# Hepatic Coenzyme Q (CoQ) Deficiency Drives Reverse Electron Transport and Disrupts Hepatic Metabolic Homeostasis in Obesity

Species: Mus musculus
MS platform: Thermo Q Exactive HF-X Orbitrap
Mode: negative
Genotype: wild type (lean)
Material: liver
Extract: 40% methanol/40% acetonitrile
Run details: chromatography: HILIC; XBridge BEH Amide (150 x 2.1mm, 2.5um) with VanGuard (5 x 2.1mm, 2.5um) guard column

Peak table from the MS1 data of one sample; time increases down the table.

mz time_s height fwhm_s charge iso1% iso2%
117.929 241 4.2e4 92 - - -
111.020 241 4.0e4 9 - - -
174.955 241 4.0e4 27 - - -
345.016 241 3.9e4 41 - - -
252.970 241 2.2e4 44 - - -
135.929 241 2.0e4 58 - - -
216.924 241 2.0e4 40 - - -
152.996 243 9.4e4 7 - - -
160.062 244 1.5e5 9 - - -
158.910 245 1.5e5 14 - - -
137.036 245 9.9e4 7 - - -
93.046 245 3.4e4 7 - - -
234.934 245 3.2e4 6 - - -
130.114 245 1.9e4 13 - - -
288.077 247 6.1e4 9 - - -
170.080 247 6.1e4 11 - - -
283.164 247 4.2e4 9 - - -
294.094 247 3.7e4 9 - - -
188.046 247 2.4e4 11 - - -
130.051 247 2.2e4 6 - - -
370.080 247 2.0e4 9 - - -
130.061 247 1.9e4 10 - - -
74.025 248 6.5e4 6 - - -
182.922 248 4.3e4 20 - - -
137.918 248 3.6e4 39 - - -
159.887 248 3.1e4 39 - - -
252.083 248 3.1e4 11 - - -
138.965 248 3.1e4 43 - - -
201.855 248 2.2e4 38 1 24 -
132.841 248 2.0e4 17 - - -
198.039 248 2.0e4 6 - - -
269.890 250 1.8e5 39 - - -
271.888 250 1.7e5 39 - - -
249.841 250 1.4e5 39 - - -
179.919 250 1.1e5 42 - - -
114.921 250 1.1e5 39 - - -
136.967 250 7.2e4 39 - - -
404.193 250 5.6e4 7 - - -
215.104 250 5.0e4 6 - - -
273.886 250 3.7e4 41 - - -
180.943 250 3.4e4 11 - - -
92.977 250 3.1e4 47 - - -
214.070 250 2.3e4 11 - - -
411.123 250 2.3e4 6 - - -
254.961 251 3.0e4 41 - - -
102.020 251 2.8e4 7 - - -
144.030 251 2.6e4 6 - - -
159.030 251 2.3e4 6 - - -
176.984 253 8.4e4 52 - - -
138.023 253 3.2e4 7 - - -
169.062 253 1.8e4 6 - - -
281.928 254 1.4e5 6 - - -
183.029 254 4.0e4 6 - - -
96.020 254 3.8e4 6 - - -
283.926 254 2.9e4 6 - - -
181.029 255 2.0e5 7 - - -
259.013 255 3.1e4 6 - - -
204.014 255 2.2e4 6 - - -
165.006 255 1.9e4 6 - - -
154.018 257 7.2e4 7 - - -
147.066 257 6.3e4 6 - - -
280.957 257 4.1e4 13 - - -
240.964 257 4.0e4 47 - - -
346.929 257 2.9e4 15 - - -
304.918 257 2.7e4 13 - - -
386.921 257 2.1e4 12 - - -
103.004 257 2.0e4 10 - - -
370.890 257 1.8e4 10 - - -
204.971 258 2.1e5 12 - - -
188.940 258 1.3e5 9 - - -
162.960 258 1.2e5 9 - - -
132.982 258 1.1e5 9 - - -
270.943 258 1.1e5 13 - - -
228.932 258 1.0e5 9 - - -
217.083 258 8.5e4 6 - - -
150.017 258 7.1e4 6 - - -
286.974 258 6.7e4 45 - - -
310.935 258 6.1e4 12 - - -
90.971 258 6.0e4 9 - - -
163.025 258 4.6e4 10 - - -
294.904 258 4.3e4 7 - - -
352.946 258 3.9e4 13 - - -
142.996 258 3.5e4 47 - - -
173.082 258 3.3e4 6 - - -
376.907 258 3.2e4 7 - - -
210.039 258 3.0e4 6 - - -
264.926 258 3.0e4 9 - - -
334.896 258 2.6e4 7 - - -
198.954 258 2.5e4 10 - - -
182.989 258 2.4e4 11 - - -
144.976 258 2.1e4 13 - - -
392.938 258 2.0e4 10 - - -
165.034 260 1.8e5 7 - - -
116.036 260 8.1e4 7 - - -
100.986 260 7.7e4 7 - - -
203.835 260 6.7e4 11 - - -
114.902 260 6.4e4 11 - - -
205.833 260 6.3e4 10 - - -
232.925 260 3.6e4 52 - - -
98.025 260 3.5e4 7 - - -
74.025 260 3.2e4 8 - - -
116.900 260 2.6e4 14 - - -
168.028 260 2.3e4 7 - - -
104.035 260 1.8e4 6 - - -
76.970 261 1.7e5 18 - - -
154.948 261 1.4e5 22 - - -
196.995 261 7.7e4 49 - - -
95.980 261 5.6e4 49 - - -
206.031 261 3.5e4 10 - - -
96.978 261 3.3e4 17 - - -
174.955 261 2.9e4 7 - - -
134.973 261 2.3e4 17 - - -
272.883 261 2.0e4 56 - - -
164.000 263 2.1e5 27 - - -
204.088 263 1.2e5 5 - - -
155.046 263 1.1e5 6 - - -
139.051 263 1.1e5 6 - - -
269.964 263 7.3e4 5 - - -
376.968 263 7.1e4 5 - - -
143.916 263 7.0e4 25 - - -
246.003 263 6.9e4 6 1 11 -
340.020 263 6.3e4 5 - - -
311.975 263 5.8e4 5 - - -
173.057 263 4.3e4 7 - - -
207.990 263 3.7e4 8 - - -
99.926 263 3.6e4 16 - - -
123.957 263 3.4e4 4 - - -
149.046 263 3.0e4 10 - - -
416.961 263 2.8e4 5 - - -
236.916 263 2.4e4 6 - - -
310.997 264 9.9e4 7 - - -
345.098 264 5.5e4 15 - - -
252.066 264 4.7e4 8 - - -
457.993 264 4.5e4 7 - - -
375.950 264 4.3e4 5 - - -
236.879 264 4.1e4 48 - - -
176.949 264 3.8e4 8 - - -
238.878 264 3.6e4 43 - - -
180.943 264 2.5e4 15 - - -
222.099 264 2.5e4 18 - - -
261.029 264 2.3e4 5 - - -
711.996 264 2.2e4 5 - - -
523.965 264 2.1e4 5 - - -
126.012 265 2.2e5 5 - - -
230.766 265 1.9e5 25 - - -
543.016 265 8.1e4 9 1 9 -
564.998 265 7.1e4 8 - - -
316.035 265 6.8e4 51 - - -
123.932 265 6.6e4 7 - - -
124.083 265 6.1e4 21 - - -
236.759 265 5.4e4 30 - - -
668.030 265 3.3e4 7 - - -
690.014 265 2.4e4 5 - - -
114.936 265 2.2e4 40 - - -
119.062 265 1.8e4 114 - - -
419.997 265 1.8e4 11 - - -
123.982 266 1.5e5 7 - - -
521.033 266 9.4e4 8 1 10 20
499.052 266 7.8e4 8 - - -
646.049 266 4.2e4 6 - - -
396.019 266 2.5e4 10 - - -
624.067 266 2.4e4 6 - - -
771.065 266 2.1e4 6 - - -
558.980 266 1.8e4 9 - - -
124.197 266 1.8e4 24 - - -
793.048 266 1.8e4 8 - - -
103.957 268 1.8e5 43 - - -
124.032 268 1.5e5 5 - - -
105.955 268 7.6e4 127 - - -
123.957 268 7.0e4 11 - - -
124.029 268 2.5e4 23 - - -
148.907 268 1.8e4 56 - - -
123.983 269 1.4e5 13 - - -
347.113 269 4.9e4 17 - - -
207.014 269 3.0e4 10 1 23 -
616.131 269 2.7e4 6 - - -
124.029 269 2.3e4 8 - - -
124.025 269 2.2e4 13 - - -
267.091 269 1.8e4 54 - - -
312.087 270 1.8e5 9 1 9 4
124.033 270 1.4e5 21 - - -
124.058 270 7.8e4 10 - - -
157.873 270 6.6e4 73 - - -
127.007 270 4.1e4 13 - - -
145.062 270 3.9e4 13 - - -
513.098 270 3.6e4 9 - - -
125.072 270 3.2e4 11 - - -
535.080 270 3.2e4 9 - - -
124.084 270 2.6e4 13 - - -
638.113 270 2.6e4 8 - - -
212.835 270 2.3e4 41 - - -
134.895 270 2.3e4 10 - - -
127.051 270 2.1e4 11 - - -
491.116 270 2.1e4 8 - - -
295.969 270 1.9e4 9 - - -
630.177 270 1.9e4 5 - - -
214.833 270 1.9e4 38 - - -
321.088 270 1.8e4 10 - - -
123.982 271 1.8e5 5 - - -
135.093 271 4.4e4 48 - - -
241.087 271 4.4e4 10 - - -
165.020 271 3.5e4 30 - - -
123.986 271 2.8e4 13 - - -
169.062 271 2.5e4 14 - - -
269.076 271 2.0e4 13 - - -
175.073 271 2.0e4 14 - - -
102.056 273 5.3e4 9 - - -
334.069 273 3.6e4 13 - - -
123.933 273 2.3e4 11 - - -
287.052 276 7.2e4 14 1 11 -
277.084 276 3.9e4 14 - - -
111.020 276 2.8e4 17 - - -
288.077 276 1.9e4 10 - - -
212.091 278 1.1e5 12 1 7 -
246.981 278 2.2e4 14 - - -
226.997 279 4.8e4 18 - - -
311.975 279 3.6e4 18 - - -
127.001 279 2.7e4 9 - - -
269.964 279 2.4e4 17 - - -
120.017 279 1.9e4 61 - - -
149.945 280 1.4e5 125 - - -
82.030 280 9.7e4 49 - - -
178.945 280 8.1e4 17 - - -
179.038 280 5.0e4 96 - - -
376.969 280 3.9e4 18 - - -
181.917 280 3.5e4 11 - - -
142.999 280 3.5e4 34 - - -
181.966 280 2.7e4 27 - - -
236.953 280 2.6e4 24 - - -
182.922 283 3.2e4 18 - - -
208.985 284 1.3e5 19 - - -
232.979 284 4.1e4 20 - - -
146.908 284 4.1e4 53 - - -
328.006 284 3.6e4 22 - - -
195.906 284 3.4e4 19 - - -
180.943 284 2.4e4 19 - - -
254.016 284 1.8e4 13 - - -
173.958 286 7.4e4 24 1 15 -
155.947 286 2.1e4 22 - - -
458.972 286 1.8e4 20 - - -
288.014 287 9.1e4 50 - - -
127.001 287 2.9e4 14 - - -
141.048 288 3.8e4 5 - - -
208.935 290 4.5e4 22 - - -
435.011 290 3.6e4 32 - - -
393.000 290 3.1e4 30 - - -
321.989 290 2.9e4 30 - - -
272.883 290 2.8e4 25 - - -
175.953 290 2.5e4 19 - - -
210.932 290 2.5e4 14 - - -
123.945 290 1.9e4 20 - - -
340.020 291 8.6e4 17 1 13 -
232.925 291 7.7e4 17 - - -
123.957 291 5.9e4 7 - - -
298.972 291 5.3e4 29 - - -
182.922 291 4.4e4 16 - - -
386.983 291 2.6e4 33 - - -
198.990 292 2.7e4 19 - - -
453.927 292 1.8e4 13 - - -
123.990 292 1.8e4 11 - - -
124.032 294 1.9e5 8 - - -
155.874 294 1.9e5 89 - - -
98.972 294 1.8e5 7 - - -
299.969 294 1.8e5 21 - - -
84.009 294 7.9e4 30 - - -
119.976 294 4.6e4 17 - - -
181.917 294 3.1e4 21 - - -
276.036 294 1.8e4 21 - - -
124.058 295 4.8e4 20 - - -
301.965 295 3.1e4 22 - - -
127.001 295 2.6e4 12 - - -
135.971 295 2.2e4 100 - - -
196.025 296 4.3e4 24 - - -
221.067 296 3.3e4 28 - - -
124.035 296 3.1e4 10 - - -
279.931 296 2.5e4 12 - - -
300.968 296 2.4e4 18 - - -
230.047 296 1.8e4 11 - - -
166.029 298 1.4e5 11 - - -
124.034 298 1.0e5 4 - - -
460.143 298 3.2e4 32 - - -
357.940 298 3.2e4 21 - - -
283.000 298 3.1e4 21 - - -
139.026 298 2.6e4 9 - - -
342.016 298 2.0e4 16 - - -
124.065 298 2.0e4 18 - - -
295.041 298 1.9e4 14 - - -
221.906 299 7.6e4 20 - - -
125.013 299 5.0e4 23 - - -
228.205 299 2.4e4 43 - - -
272.003 299 2.4e4 26 - - -
283.993 299 2.2e4 22 - - -
257.974 299 2.0e4 21 - - -
361.093 300 2.1e5 18 1 13 5
124.058 300 9.4e4 10 - - -
428.993 300 6.5e4 25 - - -
239.986 300 3.9e4 29 - - -
500.004 300 3.7e4 26 - - -
793.047 300 3.4e4 12 - - -
690.013 300 3.0e4 24 - - -
396.019 300 2.9e4 14 - - -
419.996 300 2.7e4 18 - - -
510.996 300 2.7e4 25 - - -
711.995 300 2.3e4 33 - - -
272.007 301 8.2e4 49 - - -
81.953 301 4.7e4 13 - - -
223.904 301 3.9e4 16 - - -
124.084 301 3.6e4 14 - - -
286.978 301 3.1e4 34 - - -
347.113 301 3.0e4 13 - - -
705.978 301 2.7e4 22 - - -
451.976 301 2.5e4 24 - - -
558.980 303 4.9e4 21 - - -
683.996 303 2.2e4 13 - - -
123.957 304 9.3e4 11 - - -
536.998 304 2.2e4 14 - - -
273.000 305 1.8e5 49 - - -
123.983 305 1.7e5 6 - - -
418.001 305 1.6e5 33 1 5 -
521.033 305 1.1e5 15 - - -
411.984 305 9.0e4 18 - - -
124.083 305 8.6e4 9 - - -
543.015 305 8.6e4 18 - - -
499.052 305 8.4e4 14 - - -
124.059 305 6.7e4 12 - - -
564.998 305 6.5e4 32 - - -
106.981 305 6.1e4 22 - - -
293.176 305 5.1e4 13 1 32 -
668.030 305 4.0e4 17 - - -
124.070 305 3.2e4 17 - - -
123.953 305 3.0e4 15 - - -
284.268 305 2.7e4 63 - - -
575.990 305 2.2e4 22 - - -
771.065 305 2.2e4 13 - - -
640.984 305 2.1e4 21 - - -
180.943 305 2.0e4 12 - - -
749.083 305 1.8e4 14 - - -
125.005 307 1.7e5 25 - - -
346.990 307 1.1e5 21 - - -
123.932 307 1.0e5 12 - - -
353.007 307 8.9e4 34 - - -
646.048 307 4.4e4 13 - - -
229.181 307 4.0e4 42 - - -
124.024 307 3.5e4 18 - - -
123.986 307 3.4e4 21 - - -
224.804 307 2.9e4 51 - - -
624.067 307 2.8e4 13 - - -
304.980 307 2.6e4 24 - - -
273.008 307 2.5e4 33 - - -
123.880 307 2.4e4 24 - - -
81.953 308 5.0e4 8 - - -
493.987 308 4.6e4 22 - - -
123.667 308 3.8e4 21 - - -
124.350 308 3.8e4 17 - - -
815.028 308 1.8e4 15 - - -
125.899 309 1.8e5 65 1 15 -
487.142 309 2.4e4 34 - - -
96.009 309 2.0e4 50 - - -
80.965 309 1.8e4 25 - - -
138.020 309 1.8e4 73 - - -
131.072 309 1.8e4 49 - - -
334.082 311 2.0e5 6 1 11 -
180.924 311 1.8e5 52 - - -
123.983 311 1.5e5 7 - - -
364.000 311 1.1e5 29 - - -
182.922 311 5.1e4 20 - - -
370.017 311 3.6e4 12 - - -
88.040 311 2.9e4 10 - - -
184.919 311 2.4e4 26 - - -
103.004 311 1.9e4 12 - - -
163.025 312 3.2e4 12 - - -
446.003 312 3.1e4 8 - - -
311.975 312 2.6e4 8 - - -
132.840 312 2.4e4 43 - - -
202.027 312 1.9e4 43 - - -
154.948 313 1.9e5 7 - - -
196.995 313 7.1e4 12 - - -
264.073 313 3.5e4 9 - - -
134.837 313 2.4e4 58 - - -
216.944 313 2.4e4 34 - - -
173.958 315 7.9e4 12 1 18 -
232.925 315 4.1e4 12 - - -
236.971 315 3.7e4 66 - - -
140.925 315 2.6e4 14 - - -
116.035 315 2.4e4 23 - - -
332.982 315 2.4e4 13 - - -
294.083 315 2.2e4 9 - - -
254.961 315 1.9e4 12 - - -
381.009 316 1.4e5 39 1 13 -
76.970 316 1.4e5 12 - - -
173.057 316 1.1e5 8 - - -
256.996 316 1.1e5 15 - - -
374.993 316 1.1e5 42 - - -
234.976 316 9.6e4 68 - - -
245.043 316 9.0e4 8 1 7 34
178.816 316 6.9e4 36 - - -
338.999 316 6.3e4 13 - - -
232.979 316 6.3e4 12 - - -
141.048 316 5.5e4 9 - - -
143.916 316 4.9e4 12 - - -
